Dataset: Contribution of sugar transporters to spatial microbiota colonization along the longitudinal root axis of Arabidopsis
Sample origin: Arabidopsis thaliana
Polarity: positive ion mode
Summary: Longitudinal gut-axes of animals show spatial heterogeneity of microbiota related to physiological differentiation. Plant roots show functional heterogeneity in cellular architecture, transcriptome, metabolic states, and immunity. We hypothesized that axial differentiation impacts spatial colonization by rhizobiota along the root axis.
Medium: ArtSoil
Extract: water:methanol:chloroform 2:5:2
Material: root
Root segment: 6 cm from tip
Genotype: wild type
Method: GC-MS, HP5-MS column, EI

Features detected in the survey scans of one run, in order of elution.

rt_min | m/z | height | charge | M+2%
9.48 | 133.042 | 1.0e4 | - | -
9.48 | 117.041 | 8.2e3 | - | -
9.48 | 114.072 | 7.0e3 | - | -
9.48 | 190.086 | 6.9e3 | - | -
9.48 | 100.019 | 6.7e3 | - | -
9.48 | 132.031 | 6.2e3 | - | -
9.48 | 163.094 | 5.0e3 | - | -
9.48 | 221.092 | 4.2e3 | - | -
9.48 | 86.040 | 3.8e3 | - | -
9.48 | 103.018 | 3.7e3 | - | -
9.48 | 103.054 | 3.1e3 | - | -
9.48 | 101.058 | 4.8e3 | - | -
9.48 | 72.038 | 3.6e3 | - | -
9.52 | 156.118 | 5.1e3 | - | -
9.53 | 221.081 | 3.0e3 | - | -
9.58 | 243.086 | 2.8e3 | 1 | -
9.59 | 141.082 | 1.8e4 | 1 | 6
9.68 | 240.082 | 3.8e3 | 1 | -
9.69 | 117.071 | 9.0e3 | - | -
9.69 | 306.145 | 7.7e3 | 1 | 18
9.69 | 221.081 | 6.8e3 | - | -
9.69 | 281.046 | 3.6e3 | 1 | 21
9.69 | 143.086 | 3.4e3 | - | -
9.69 | 234.109 | 3.3e3 | - | -
9.78 | 128.088 | 2.2e4 | - | -
9.78 | 100.056 | 1.7e4 | - | -
9.78 | 130.067 | 1.6e4 | - | -
9.78 | 202.105 | 1.5e4 | - | -
9.78 | 129.062 | 1.4e4 | - | -
9.78 | 293.150 | 1.4e4 | - | -
9.78 | 131.042 | 1.3e4 | - | -
9.78 | 86.041 | 1.1e4 | - | -
9.78 | 203.086 | 1.1e4 | - | -
9.78 | 320.149 | 9.5e3 | 1 | 15
9.78 | 132.034 | 7.9e3 | - | -
9.78 | 114.071 | 4.8e3 | - | -
9.78 | 294.150 | 4.5e3 | 1 | -
9.78 | 230.100 | 4.3e3 | - | -
9.78 | 204.091 | 4.2e3 | - | -
9.78 | 72.038 | 3.8e3 | - | -
9.78 | 191.090 | 3.2e3 | 1 | -
9.78 | 103.057 | 3.2e3 | - | -
9.78 | 146.093 | 3.0e3 | - | -
9.78 | 87.057 | 2.9e3 | - | -
9.78 | 220.113 | 2.4e4 | - | -
9.78 | 71.085 | 9.6e3 | 1 | -
9.78 | 85.100 | 5.6e3 | - | -
9.78 | 69.069 | 3.0e3 | - | -
9.81 | 142.103 | 5.1e3 | - | -
9.82 | 174.092 | 3.5e3 | 1 | -
9.87 | 149.053 | 1.5e4 | - | -
9.87 | 157.103 | 1.0e4 | - | -
9.87 | 129.070 | 5.8e3 | - | -
9.87 | 155.087 | 4.3e3 | - | -
9.87 | 103.056 | 3.4e3 | 1 | 16
9.87 | 170.110 | 3.1e3 | - | -
9.87 | 171.117 | 2.8e3 | - | -
9.87 | 266.996 | 2.1e4 | 1 | 22
9.87 | 355.066 | 1.8e4 | 1 | 25
9.87 | 443.136 | 1.2e4 | 1 | 30
9.87 | 133.041 | 4.6e3 | - | -
9.87 | 339.035 | 3.7e3 | - | -
10.02 | 103.056 | 4.5e3 | - | -
10.05 | 117.071 | 3.3e3 | - | -
10.05 | 293.126 | 4.2e3 | 1 | -
10.05 | 136.036 | 4.0e3 | 1 | -
10.05 | 234.091 | 3.0e3 | - | -
10.05 | 235.097 | 1.0e4 | - | -
10.05 | 236.104 | 7.9e3 | 1 | -
10.08 | 373.088 | 1.8e4 | 1 | 16
10.08 | 299.070 | 2.9e3 | - | -
10.09 | 130.032 | 2.5e4 | - | -
10.09 | 116.088 | 1.8e4 | - | -
10.09 | 117.036 | 1.1e4 | - | -
10.09 | 74.047 | 8.5e3 | - | -
10.09 | 245.064 | 8.0e3 | 1 | 13
10.09 | 234.096 | 5.4e3 | - | -
10.09 | 61.011 | 4.2e3 | - | -
10.09 | 100.057 | 3.9e3 | - | -
10.09 | 144.047 | 3.5e3 | 1 | -
10.09 | 70.027 | 3.3e3 | - | -
10.09 | 117.084 | 3.0e3 | - | -
10.14 | 228.064 | 1.3e4 | 1 | 6
10.14 | 110.020 | 5.1e3 | - | -
10.14 | 184.039 | 4.8e3 | 1 | -
10.14 | 217.105 | 4.0e3 | - | -
10.14 | 211.000 | 3.0e3 | 1 | 14
10.16 | 248.130 | 1.2e4 | 1 | 13
10.16 | 174.112 | 9.6e3 | 1 | -
10.16 | 290.140 | 3.9e3 | 1 | 11
10.18 | 114.066 | 3.4e3 | - | -
10.18 | 83.024 | 3.3e3 | - | -
10.27 | 218.136 | 3.4e3 | 1 | -
10.30 | 257.100 | 3.8e3 | - | -
10.34 | 174.111 | 5.5e3 | 1 | 7
10.39 | 117.036 | 7.4e3 | - | -
10.39 | 229.160 | 5.1e3 | 1 | -
10.39 | 129.037 | 2.9e3 | - | -
10.46 | 252.062 | 4.3e3 | - | -
10.50 | 207.035 | 3.9e3 | - | -
10.53 | 142.068 | 4.9e3 | 1 | -
10.53 | 117.036 | 3.0e3 | - | -
10.54 | 144.082 | 3.3e3 | - | -
10.57 | 281.049 | 4.5e3 | 1 | 20
10.57 | 326.965 | 3.4e3 | - | -
10.59 | 255.084 | 6.3e3 | 1 | 21
10.60 | 71.073 | 1.1e4 | - | -
10.60 | 72.080 | 1.1e4 | - | -
10.65 | 155.098 | 2.3e4 | 1 | 5
10.65 | 139.068 | 5.0e3 | - | -
10.77 | 265.017 | 2.2e4 | 1 | 39
10.77 | 207.032 | 2.2e4 | - | -
10.77 | 248.986 | 2.1e4 | 1 | 45
10.77 | 299.059 | 1.4e4 | 1 | 18
10.77 | 487.072 | 1.1e4 | 1 | 35
10.77 | 285.044 | 1.1e4 | 1 | -
10.77 | 419.030 | 1.0e4 | 1 | 10
10.77 | 131.066 | 9.9e3 | 1 | -
10.77 | 330.959 | 7.8e3 | 1 | -
10.77 | 310.968 | 7.1e3 | - | -
10.77 | 70.065 | 6.8e3 | - | -
10.77 | 98.059 | 6.6e3 | - | -
10.77 | 368.955 | 5.9e3 | - | -
10.77 | 205.045 | 5.8e3 | - | -
10.77 | 312.953 | 5.7e3 | - | -
10.77 | 344.992 | 5.6e3 | - | -
10.77 | 294.938 | 5.3e3 | - | -
10.77 | 323.001 | 4.8e3 | - | -
10.77 | 296.925 | 4.7e3 | - | -
10.77 | 402.998 | 4.4e3 | 1 | -
10.77 | 200.073 | 4.1e3 | - | -
10.77 | 193.000 | 3.8e3 | - | -
10.77 | 145.085 | 3.7e3 | - | -
10.77 | 189.021 | 3.6e3 | - | -
10.77 | 252.989 | 3.4e3 | - | -
10.77 | 209.026 | 3.3e3 | - | -
10.77 | 271.079 | 3.0e3 | - | -
10.77 | 191.004 | 1.1e4 | - | -
10.77 | 117.019 | 9.0e3 | - | -
10.77 | 208.032 | 4.9e3 | - | -
10.77 | 308.961 | 2.9e3 | - | -
10.78 | 71.084 | 3.0e3 | - | -
10.79 | 207.076 | 4.5e3 | - | -
10.80 | 192.091 | 1.4e4 | - | -
10.80 | 134.037 | 1.2e4 | - | -
10.80 | 151.034 | 1.1e4 | - | -
10.80 | 61.011 | 7.8e3 | - | -
10.80 | 117.029 | 7.2e3 | - | -
10.80 | 129.037 | 7.1e3 | - | -
10.80 | 193.089 | 5.8e3 | - | -
10.80 | 163.094 | 4.1e3 | - | -
10.80 | 91.056 | 3.4e3 | - | -
10.80 | 70.023 | 3.2e3 | - | -
10.80 | 118.998 | 3.1e3 | - | -
10.80 | 319.082 | 2.6e4 | 1 | 16
10.80 | 171.046 | 2.1e4 | 1 | -
10.80 | 143.051 | 2.1e4 | 1 | 12
10.80 | 306.146 | 2.0e4 | - | -
10.80 | 150.051 | 1.2e4 | - | -
10.80 | 305.139 | 1.2e4 | - | -
10.80 | 72.038 | 1.1e4 | - | -
10.80 | 177.047 | 9.6e3 | 1 | -
10.80 | 116.063 | 6.8e3 | - | -
10.80 | 203.054 | 6.7e3 | - | -
10.80 | 260.087 | 5.7e3 | 1 | 16
10.80 | 115.003 | 5.5e3 | - | -
10.80 | 99.022 | 3.4e3 | - | -
10.80 | 119.032 | 3.4e3 | - | -
10.80 | 103.025 | 3.2e3 | - | -
10.80 | 173.037 | 3.1e3 | - | -
10.80 | 291.114 | 2.9e3 | - | -
10.83 | 157.089 | 4.4e3 | - | -
10.83 | 158.063 | 5.6e3 | - | -
10.85 | 97.100 | 3.5e3 | - | -
10.86 | 67.053 | 2.9e3 | - | -
10.86 | 141.064 | 6.4e3 | 1 | -
10.89 | 86.041 | 1.0e4 | - | -
10.89 | 200.125 | 9.0e3 | - | -
10.89 | 128.086 | 7.9e3 | - | -
10.89 | 102.070 | 3.3e3 | - | -
10.89 | 274.184 | 2.8e3 | - | -
10.89 | 100.056 | 1.1e4 | - | -
10.89 | 89.040 | 3.5e3 | - | -
10.89 | 112.055 | 3.1e3 | - | -
10.90 | 130.064 | 5.4e3 | - | -
10.90 | 128.051 | 4.3e3 | - | -
10.90 | 115.077 | 3.8e3 | - | -
10.90 | 161.096 | 3.0e3 | 1 | -
10.90 | 117.068 | 1.1e4 | - | -
10.90 | 243.094 | 6.0e3 | 1 | 16
10.90 | 141.071 | 6.0e3 | - | -
10.90 | 83.050 | 5.0e3 | - | -
10.90 | 101.042 | 4.9e3 | - | -
10.90 | 185.061 | 3.4e3 | - | -
10.91 | 111.042 | 6.4e3 | - | -
10.91 | 116.063 | 6.2e3 | - | -
10.92 | 227.135 | 5.9e3 | 1 | 10
10.94 | 221.081 | 2.9e3 | 1 | -
10.96 | 154.102 | 3.0e3 | - | -
10.98 | 127.110 | 1.2e4 | - | -
10.98 | 111.115 | 5.2e3 | 1 | -
10.98 | 231.137 | 4.0e3 | 1 | -
10.98 | 143.052 | 2.6e4 | 1 | -
10.98 | 83.085 | 2.6e4 | 1 | -
10.98 | 97.100 | 2.2e4 | 1 | -
10.98 | 69.032 | 1.1e4 | - | -
10.98 | 117.036 | 1.0e4 | - | -
10.98 | 245.154 | 9.9e3 | 1 | -
10.98 | 69.068 | 9.2e3 | 1 | -
10.98 | 139.110 | 8.6e3 | 1 | -
10.98 | 215.143 | 7.8e3 | - | -
10.98 | 216.150 | 7.0e3 | - | -
10.98 | 213.127 | 5.6e3 | 1 | -
10.98 | 129.037 | 5.6e3 | - | -
10.98 | 109.099 | 4.3e3 | 1 | -
10.98 | 125.094 | 4.1e3 | 1 | -
10.98 | 71.048 | 3.9e3 | - | -
10.98 | 145.065 | 3.3e3 | - | -
10.98 | 96.091 | 3.0e3 | - | -
10.98 | 229.158 | 3.0e3 | - | -
10.98 | 95.084 | 2.9e3 | - | -
11.01 | 191.089 | 2.0e4 | 1 | -
11.02 | 174.110 | 3.2e3 | - | -
11.02 | 267.082 | 5.7e3 | - | -
11.05 | 217.103 | 7.0e3 | 1 | 12
11.05 | 221.080 | 5.2e3 | 1 | 16
11.06 | 341.011 | 3.2e3 | 1 | 28
11.06 | 207.029 | 2.9e3 | - | -
11.08 | 306.164 | 3.7e3 | 1 | -
11.10 | 128.084 | 6.7e3 | - | -
11.10 | 176.086 | 9.5e3 | - | -
11.11 | 348.147 | 6.5e3 | - | -
11.12 | 235.108 | 4.4e3 | - | -
11.12 | 221.079 | 2.9e3 | - | -
11.12 | 202.064 | 2.6e4 | 1 | -
11.12 | 216.079 | 1.3e4 | - | -
11.12 | 306.126 | 1.2e4 | 1 | 14
11.12 | 163.091 | 1.2e4 | 1 | -
11.12 | 160.073 | 1.1e4 | 1 | -
11.12 | 130.029 | 1.0e4 | - | -
11.12 | 334.120 | 6.2e3 | 1 | 19
11.12 | 292.112 | 6.1e3 | 1 | -
11.12 | 101.054 | 6.0e3 | - | -
11.12 | 174.071 | 5.4e3 | - | -
11.12 | 349.143 | 5.3e3 | 1 | 20
11.12 | 204.086 | 5.2e3 | - | -
11.12 | 245.062 | 4.7e3 | - | -
11.12 | 172.087 | 4.2e3 | - | -
11.12 | 244.077 | 3.8e3 | - | -
11.12 | 221.082 | 3.3e3 | - | -
11.12 | 102.050 | 2.9e3 | - | -
11.13 | 117.031 | 1.5e4 | 1 | -
11.13 | 70.024 | 7.3e3 | - | -
11.13 | 132.030 | 6.6e3 | - | -
11.13 | 116.084 | 5.7e3 | - | -
11.13 | 83.027 | 3.4e3 | - | -
11.13 | 131.031 | 2.1e4 | - | -
11.13 | 121.533 | 1.1e4 | - | -
11.13 | 72.036 | 9.5e3 | - | -
11.13 | 273.110 | 4.3e3 | 1 | 15
11.13 | 115.000 | 3.9e3 | - | -
11.14 | 140.048 | 2.6e4 | 1 | -
11.14 | 133.039 | 2.2e4 | - | -
11.14 | 214.064 | 2.1e4 | 1 | -
11.14 | 112.054 | 1.1e4 | - | -
11.14 | 154.063 | 9.5e3 | - | -
11.14 | 66.020 | 8.5e3 | - | -
11.14 | 159.076 | 5.3e3 | - | -
11.14 | 86.049 | 5.3e3 | - | -
11.14 | 107.536 | 5.1e3 | - | -
11.14 | 114.035 | 5.1e3 | - | -
11.14 | 155.070 | 4.8e3 | - | -
11.14 | 228.114 | 4.1e3 | - | -
11.14 | 93.539 | 5.8e3 | - | -
11.14 | 150.049 | 4.9e3 | - | -
11.14 | 67.044 | 3.2e3 | - | -
11.14 | 61.009 | 1.3e4 | 1 | -
11.14 | 237.107 | 5.3e3 | - | -
11.14 | 283.141 | 3.6e3 | 1 | 12
11.15 | 82.063 | 3.5e3 | - | -
11.15 | 96.077 | 1.1e4 | - | -
11.15 | 69.065 | 3.0e3 | - | -
11.16 | 160.069 | 3.2e3 | - | -
11.16 | 276.099 | 1.6e4 | 1 | 11
11.16 | 139.081 | 4.6e3 | - | -
11.16 | 117.034 | 3.3e3 | - | -
11.16 | 186.052 | 1.5e4 | 1 | -
11.16 | 173.081 | 5.0e3 | - | -
11.16 | 248.105 | 4.6e3 | - | -
11.16 | 201.075 | 3.5e3 | - | -
11.19 | 230.118 | 6.6e3 | - | -
11.20 | 140.082 | 4.6e3 | - | -
11.20 | 116.038 | 4.0e3 | - | -
11.20 | 130.051 | 1.9e4 | - | -
11.20 | 214.097 | 8.7e3 | - | -
11.20 | 146.076 | 8.2e3 | - | -
11.20 | 247.124 | 7.4e3 | - | -
11.20 | 117.046 | 6.7e3 | - | -
11.20 | 68.047 | 6.2e3 | - | -
11.20 | 232.111 | 5.8e3 | 1 | 14
11.20 | 102.068 | 5.6e3 | - | -
11.20 | 61.012 | 5.3e3 | - | -
11.20 | 219.097 | 4.7e3 | - | -
11.20 | 173.091 | 4.4e3 | - | -
11.20 | 60.029 | 3.7e3 | - | -
11.20 | 142.063 | 2.4e4 | - | -
11.20 | 143.049 | 2.4e4 | - | -
11.20 | 172.091 | 2.1e4 | - | -
11.20 | 133.043 | 1.8e4 | - | -
11.20 | 131.036 | 1.5e4 | - | -
11.20 | 158.072 | 8.4e3 | - | -
11.20 | 307.145 | 7.2e3 | - | -
11.20 | 144.057 | 6.3e3 | - | -
11.20 | 114.069 | 5.2e3 | - | -
11.20 | 69.029 | 4.9e3 | - | -
11.20 | 132.037 | 4.8e3 | - | -
11.20 | 99.057 | 4.5e3 | - | -
11.20 | 150.049 | 4.5e3 | - | -
11.20 | 128.084 | 4.1e3 | - | -
11.20 | 248.121 | 3.5e3 | - | -
11.20 | 144.562 | 3.1e3 | - | -
11.21 | 305.300 | 3.5e3 | - | -
11.23 | 299.061 | 5.0e3 | 1 | 14
11.25 | 252.069 | 4.1e3 | - | -
11.25 | 174.097 | 3.8e3 | - | -
11.26 | 97.098 | 1.4e4 | 1 | -
11.26 | 213.124 | 5.2e3 | 1 | -
11.26 | 127.107 | 4.3e3 | 1 | 13
11.26 | 99.075 | 3.3e3 | - | -
11.26 | 155.101 | 1.4e4 | - | -
11.26 | 173.093 | 1.3e4 | - | -
11.26 | 117.033 | 9.9e3 | - | -
11.26 | 157.066 | 9.0e3 | - | -
11.26 | 83.048 | 6.9e3 | - | -
11.26 | 69.067 | 6.1e3 | - | -
11.26 | 109.097 | 5.8e3 | 1 | -
11.26 | 143.048 | 5.5e3 | - | -
11.26 | 159.077 | 5.1e3 | 1 | 8
11.26 | 229.154 | 5.0e3 | - | -
11.26 | 245.148 | 4.6e3 | 1 | -
11.26 | 231.134 | 4.2e3 | - | -
11.26 | 111.112 | 3.9e3 | 1 | -
11.26 | 131.078 | 3.1e3 | - | -
11.26 | 83.079 | 3.1e3 | - | -
11.26 | 115.107 | 2.9e3 | - | -
11.26 | 139.106 | 4.4e3 | - | -
11.27 | 171.071 | 1.4e4 | 1 | -
11.27 | 100.018 | 7.3e3 | - | -
11.27 | 329.129 | 4.2e3 | 1 | 15
11.27 | 199.065 | 3.5e3 | 1 | -
11.28 | 130.060 | 4.0e3 | - | -
11.33 | 278.199 | 6.3e3 | 1 | 9
11.34 | 221.079 | 3.1e3 | - | -
11.34 | 120.078 | 5.6e3 | 1 | -
11.38 | 239.051 | 7.4e3 | 1 | -
11.38 | 342.141 | 3.6e3 | 1 | 17
11.41 | 292.128 | 5.6e3 | 1 | 16
11.43 | 78.020 | 1.1e4 | - | -
11.50 | 266.996 | 4.5e3 | - | -
11.50 | 324.982 | 4.4e3 | 1 | -
11.50 | 281.045 | 4.4e3 | - | -
11.50 | 296.098 | 3.3e3 | - | -
11.50 | 207.029 | 1.5e4 | 1 | 13
11.50 | 295.098 | 1.1e4 | 1 | 18
11.50 | 341.012 | 1.0e4 | 1 | 25
11.50 | 355.063 | 7.7e3 | 1 | 28
11.56 | 217.071 | 1.8e4 | - | -
11.57 | 117.034 | 2.9e3 | - | -
11.57 | 292.128 | 9.5e3 | 1 | 15
11.57 | 220.090 | 4.3e3 | - | -
11.60 | 66.020 | 5.0e3 | - | -
11.60 | 75.103 | 4.5e3 | - | -
11.63 | 198.052 | 7.1e3 | 1 | -
11.63 | 156.044 | 3.9e3 | - | -
11.63 | 288.100 | 3.2e3 | - | -
11.66 | 383.166 | 3.1e3 | 1 | 9
11.67 | 158.059 | 5.9e3 | - | -
11.67 | 91.051 | 2.4e4 | 1 | 3
11.67 | 105.066 | 2.1e4 | 1 | 4
11.67 | 250.118 | 2.0e4 | 1 | 8
11.67 | 132.076 | 1.8e4 | - | -
11.67 | 146.092 | 1.3e4 | - | -
11.67 | 103.052 | 1.0e4 | - | -
11.67 | 104.058 | 8.2e3 | - | -
11.67 | 131.064 | 7.6e3 | - | -
11.67 | 159.066 | 5.5e3 | - | -
11.67 | 118.060 | 4.9e3 | - | -
11.67 | 65.037 | 4.6e3 | - | -
11.67 | 117.056 | 4.6e3 | - | -
11.67 | 115.067 | 3.2e3 | - | -
11.68 | 130.065 | 1.2e4 | - | -
11.68 | 78.026 | 1.1e4 | - | -
11.68 | 114.070 | 8.5e3 | - | -
11.68 | 144.076 | 5.4e3 | - | -
11.68 | 102.067 | 4.5e3 | - | -
11.68 | 116.054 | 4.5e3 | - | -
11.68 | 126.014 | 3.5e3 | - | -
11.69 | 272.115 | 3.2e3 | 1 | -
11.70 | 184.034 | 7.0e3 | - | -
11.75 | 117.035 | 4.7e3 | - | -
